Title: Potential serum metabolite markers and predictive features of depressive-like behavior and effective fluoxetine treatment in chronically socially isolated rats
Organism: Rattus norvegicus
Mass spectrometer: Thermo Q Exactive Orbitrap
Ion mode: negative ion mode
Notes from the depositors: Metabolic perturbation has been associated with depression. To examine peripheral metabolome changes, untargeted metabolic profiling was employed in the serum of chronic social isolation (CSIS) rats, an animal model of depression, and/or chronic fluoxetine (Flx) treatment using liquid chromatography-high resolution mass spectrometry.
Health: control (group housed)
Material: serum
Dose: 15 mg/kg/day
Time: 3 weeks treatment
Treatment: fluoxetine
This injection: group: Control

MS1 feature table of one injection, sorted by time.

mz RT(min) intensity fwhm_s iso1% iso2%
177.9065 0.26 1.1e4 42 - -
112.9871 0.32 4.1e5 36 - -
138.0321 0.73 3.6e4 25 - -
421.2261 0.79 1.2e5 27 - -
397.2260 0.90 4.8e5 10 - -
353.2002 0.90 4.4e5 13 - -
475.3065 0.96 6.0e5 13 - -
162.9834 0.96 5.0e5 17 - -
267.1599 0.96 4.1e5 10 - -
110.9771 0.96 4.1e5 20 - -
233.1548 0.96 2.4e5 10 - -
121.0109 0.96 2.0e5 20 - -
141.0168 0.96 9.8e4 20 - -
157.0669 1.01 5.8e5 20 - -
121.0308 1.01 5.4e5 13 - -
132.8691 1.01 4.8e5 13 - -
138.0209 1.01 4.1e5 20 - -
167.0723 1.01 3.9e5 17 - -
158.0833 1.01 3.8e5 20 - -
115.0414 1.01 3.5e5 20 - -
255.1603 1.01 3.1e5 17 - -
185.0827 1.01 2.6e5 10 - -
257.1761 1.01 2.5e5 17 - -
134.8661 1.01 2.5e5 17 - -
179.0553 1.01 2.2e5 20 - -
237.1136 1.01 2.0e5 24 - -
377.1995 1.01 2.0e5 10 - -
79.9567 1.01 2.0e5 10 - -
179.0722 1.01 1.9e5 17 - -
130.0885 1.01 1.8e5 20 - -
231.9320 1.01 1.8e5 10 - -
123.0830 1.01 1.7e5 24 - -
183.1034 1.01 1.7e5 17 - -
169.0880 1.01 1.6e5 17 - -
145.0502 1.01 1.5e5 20 - -
343.2123 1.01 1.4e5 17 - -
283.1914 1.01 1.1e5 17 - -
161.0464 1.01 9.9e4 17 - -
155.0726 1.01 9.4e4 24 - -
152.0363 1.01 9.1e4 10 - -
387.1937 1.01 8.4e4 14 - -
389.2697 1.01 8.0e4 17 - -
139.1140 1.01 7.7e4 17 - -
197.1188 1.01 7.4e4 17 - -
141.0934 1.01 7.3e4 10 - -
68.9958 1.01 7.2e4 17 - -
61.9866 1.01 6.0e4 10 - -
122.0261 1.01 5.9e4 17 - -
160.8430 1.07 5.7e5 14 - -
291.0662 1.07 5.7e5 14 - -
162.8401 1.07 5.5e5 14 - -
87.0093 1.07 4.6e5 17 - -
126.9372 1.07 4.0e5 14 - -
66.0097 1.07 4.0e5 10 - -
134.8959 1.07 3.9e5 24 - -
885.5501 1.07 3.8e5 10 - -
116.9085 1.07 3.2e5 14 - -
118.9054 1.07 3.2e5 14 - -
92.0352 1.07 3.0e5 17 - -
128.9343 1.07 2.8e5 14 - -
116.9299 1.07 2.6e5 30 - -
345.0509 1.07 2.3e5 17 - -
96.0100 1.07 1.9e5 20 - -
75.0089 1.07 1.8e5 17 - -
100.9346 1.07 1.5e5 17 - -
135.9721 1.07 1.1e5 17 - -
120.9025 1.07 1.1e5 20 - -
128.0366 1.07 9.6e4 17 - -
146.9672 1.12 1.5e5 17 - -
372.0697 1.12 1.2e5 20 - -
183.0054 1.12 7.7e4 24 - -
119.9483 1.12 4.1e4 10 - -
141.1297 1.18 5.7e5 14 - -
256.0650 1.18 1.4e5 14 - -
281.0989 1.18 1.0e5 17 - -
204.1246 1.18 7.5e4 14 - -
219.1071 1.18 3.6e4 20 - -
290.1068 1.18 2.1e4 14 - -
430.1273 1.18 1.5e4 14 - -
281.0124 1.24 5.6e5 14 13 -
157.0669 1.24 3.8e5 10 - -
157.0880 1.24 3.1e5 10 - -
187.1348 1.24 2.7e5 14 - -
181.0880 1.24 2.2e5 10 - -
359.2228 1.24 1.2e5 10 - -
172.0414 1.24 1.1e5 20 - -
208.0655 1.24 4.8e4 14 - -
141.9249 1.24 1.8e4 14 - -
412.1979 1.24 1.6e4 14 - -
126.9063 1.24 1.3e4 14 - -
82.0302 1.24 1.3e4 17 - -
159.1037 1.29 3.3e5 14 - -
195.0305 1.29 2.8e5 10 - -
171.0673 1.29 1.5e5 14 - -
215.1295 1.29 1.4e5 10 - -
233.0129 1.29 4.6e4 17 - -
140.9875 1.29 2.0e4 17 - -
201.1140 1.35 4.9e5 10 - -
271.2276 1.35 2.0e5 13 - -
163.0411 1.35 2.0e5 26 - -
414.2134 1.35 1.4e5 10 - -
225.1140 1.35 1.4e5 13 - -
125.9302 1.35 1.1e5 20 - -
329.2333 1.35 9.1e4 10 - -
183.1034 1.35 9.0e4 17 - -
153.0568 1.35 8.0e4 13 - -
227.1297 1.35 7.8e4 13 - -
213.1137 1.35 7.3e4 13 - -
122.0261 1.35 5.4e4 13 - -
299.2588 1.35 5.1e4 10 - -
199.1346 1.41 5.7e5 17 - -
83.0254 1.41 5.2e5 10 - -
351.2175 1.41 3.5e5 13 - -
130.0885 1.41 3.4e5 23 - -
60.2458 1.41 3.4e5 13 - -
367.2124 1.41 2.7e5 13 22 -
121.0108 1.41 2.1e5 13 - -
375.2177 1.41 1.5e5 10 - -
243.1233 1.41 1.4e5 13 - -
125.0984 1.41 1.3e5 10 - -
199.0984 1.41 1.2e5 10 - -
197.0824 1.41 1.1e5 10 - -
152.0364 1.41 7.0e4 10 - -
169.0879 1.41 5.2e4 13 - -
271.1548 1.41 5.1e4 13 - -
349.2017 1.41 3.6e4 13 - -
299.1860 1.41 3.5e4 10 - -
391.2127 1.41 3.3e4 13 - -
202.9660 1.46 1.8e5 17 - -
132.8690 1.52 3.3e5 16 - -
134.8662 1.52 2.7e5 19 - -
217.0720 1.57 4.5e5 13 - -
135.0311 1.57 4.5e5 13 - -
157.0515 1.57 3.1e5 13 - -
125.0256 1.57 2.5e5 19 - -
156.0677 1.57 2.5e5 16 - -
79.9551 1.57 2.3e5 9 - -
121.0307 1.57 2.3e5 16 - -
128.0366 1.57 1.9e5 22 - -
171.0673 1.57 1.6e5 26 - -
162.9834 1.57 1.3e5 13 - -
120.9024 1.62 4.1e5 23 - -
162.8949 1.62 1.8e5 29 - -
160.8978 1.62 1.7e5 32 - -
215.0930 1.62 1.2e5 23 - -
197.8084 1.62 1.1e5 19 - -
387.1017 1.62 1.1e5 22 - -
72.9932 1.62 1.1e5 32 - -
136.8642 1.62 1.0e5 42 - -
189.0410 1.62 8.0e4 19 - -
230.1035 1.67 3.8e5 19 - -
85.0299 1.67 3.4e5 26 - -
212.0028 1.67 3.2e5 16 - -
134.8959 1.67 2.6e5 29 - -
89.0143 1.67 2.1e5 19 - -
142.0520 1.67 1.6e5 19 - -
203.0931 1.67 1.4e5 19 - -
257.0127 1.67 1.4e5 10 - -
195.8115 1.67 7.9e4 26 - -
186.0416 1.73 3.4e5 10 - -
160.0625 1.73 3.4e5 10 - -
147.0133 1.73 1.3e5 10 - -
885.5499 1.73 8.4e4 49 - -
329.0697 1.78 3.2e5 13 - -
316.1206 1.78 2.0e5 10 - -
293.1063 1.78 1.5e5 10 - -
231.9318 1.78 6.0e4 13 - -
274.1116 1.78 5.4e4 10 - -
91.0043 1.84 4.5e5 72 - -
253.0503 1.84 3.7e5 10 - -
216.0880 1.84 3.1e5 13 - -
337.0386 1.84 2.5e5 13 - -
188.9504 1.84 2.3e5 29 - -
101.0255 1.84 2.3e5 13 - -
100.9346 1.84 2.2e5 39 - -
221.0126 1.84 2.1e5 23 - -
231.0683 1.84 1.9e5 16 - -
115.9220 1.84 6.3e4 16 - -
161.0465 1.89 5.9e5 13 - -
262.0752 1.89 1.3e5 13 - -
247.0280 1.89 1.3e5 23 - -
219.0513 1.89 6.5e4 16 - -
115.0049 1.94 3.0e5 13 - -
264.9658 1.94 8.3e4 13 - -
375.1841 1.94 6.6e4 16 - -
353.0334 1.94 5.0e4 23 - -
857.5200 1.94 3.5e4 19 - -
192.9818 2.00 4.3e5 13 - -
231.0334 2.00 4.1e5 13 - -
152.9874 2.00 3.5e5 13 - -
111.0214 2.00 3.5e5 10 - -
324.0004 2.00 2.6e5 39 15 -
429.1947 2.00 2.2e5 16 18 -
243.0332 2.00 2.0e5 16 - -
207.0126 2.00 1.5e5 13 - -
191.0027 2.00 1.0e5 13 - -
177.0236 2.00 9.6e4 13 - -
73.0460 2.00 8.9e4 13 - -
289.0383 2.00 6.8e4 13 - -
278.9999 2.00 5.8e4 16 - -
